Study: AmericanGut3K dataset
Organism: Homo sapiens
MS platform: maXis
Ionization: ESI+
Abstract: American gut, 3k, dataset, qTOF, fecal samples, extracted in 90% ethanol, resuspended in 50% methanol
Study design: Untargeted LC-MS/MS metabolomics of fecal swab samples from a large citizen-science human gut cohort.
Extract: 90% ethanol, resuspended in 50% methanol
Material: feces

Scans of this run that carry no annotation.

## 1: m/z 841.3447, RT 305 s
142.0815:76 177.0553:76 193.1016:123 211.0763:83 220.1403:90 221.0812:85 279.1891:94 323.1898:87 337.1677:90 343.1867:78 358.2139:111 391.1304:97 392.1736:78 481.1801:87 524.3314:109 598.7440:76 649.2399:76 661.2892:113 722.3197:78 781.3306:279 782.3538:132 841.3417:999

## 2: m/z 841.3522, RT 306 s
117.0672:176 131.0795:115 136.0708:123 137.0591:92 143.0674:118 237.1594:101 263.1666:101 265.1452:98 281.1113:109 326.6931:104 339.1944:137 341.2143:104 400.2407:95 447.2653:112 535.3113:92 718.7690:101 721.3062:420 747.4901:92 781.3149:260 781.3508:241 838.4957:187 841.3441:999

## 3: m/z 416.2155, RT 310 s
111.0430:53 119.0842:999 120.0893:154 135.0798:129 416.2101:40

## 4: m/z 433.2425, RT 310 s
107.0830:44 119.0631:44 119.0840:999 120.0865:117 129.0540:59 135.0789:345 136.0815:47 147.0649:65 281.1360:174 282.1336:50 415.2101:549 416.2129:180 417.2184:47

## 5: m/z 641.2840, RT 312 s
85.0312:51 193.0840:80 199.0641:51 213.1067:73 227.1250:403 228.1278:80 239.1443:83 245.0710:228 263.0836:265 301.0902:91 313.2645:57 383.2073:58 432.3001:55 437.1935:80 453.1758:447 454.2443:54 469.2365:91 625.2986:67 627.3217:71 639.3303:159 639.3699:134 641.2845:999

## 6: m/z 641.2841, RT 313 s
81.0689:73 159.0829:98 223.0457:102 227.1235:241 245.0678:235 263.0816:493 264.0869:100 274.1024:73 302.1036:75 371.2902:73 415.1611:111 424.2137:92 453.1813:382 454.1830:75 469.1786:107 471.1962:173 489.4070:79 499.2907:87 605.3304:79 638.3709:83 639.3663:160 641.2858:999

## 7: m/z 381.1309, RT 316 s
84.0861:40 111.0400:37 119.0825:78 145.0872:50 149.0939:51 151.1098:38 157.1259:45 167.0570:40 167.1050:50 201.1589:43 213.0815:38 241.1104:43 262.1122:40 288.1885:53 299.9723:43 311.1658:71 347.0667:40 364.2741:38 367.0078:40 373.2070:61 379.2501:88 381.1330:999

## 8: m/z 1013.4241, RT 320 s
117.0685:114 144.0876:94 167.1110:100 207.1087:114 233.1374:131 255.0788:94 392.2278:126 451.2442:111 512.2648:100 518.2450:114 575.3120:171 653.2972:140 749.3506:128 833.3526:160 893.3734:106 902.5870:111 953.4099:123 954.4047:211 985.6782:123 1009.4605:108 1010.5497:140 1013.4248:999

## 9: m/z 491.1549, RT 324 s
105.0324:64 149.0588:187 197.0123:51 215.0226:41 334.0963:999 335.1002:83 475.1060:92

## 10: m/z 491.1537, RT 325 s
105.0323:85 149.0587:203 179.0013:44 197.0120:47 334.0961:999 335.0996:93 475.1068:86

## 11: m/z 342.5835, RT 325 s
105.0321:999 106.0369:41 149.0582:716 150.0600:130 150.9829:52 176.9989:60 195.0080:55 212.9848:67 238.9976:131 240.0035:48 267.0161:45 281.0301:93 283.0247:537 284.0311:68 285.0227:67

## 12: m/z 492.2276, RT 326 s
105.0318:74 149.0592:149 334.0960:999 335.0986:99 475.1049:72
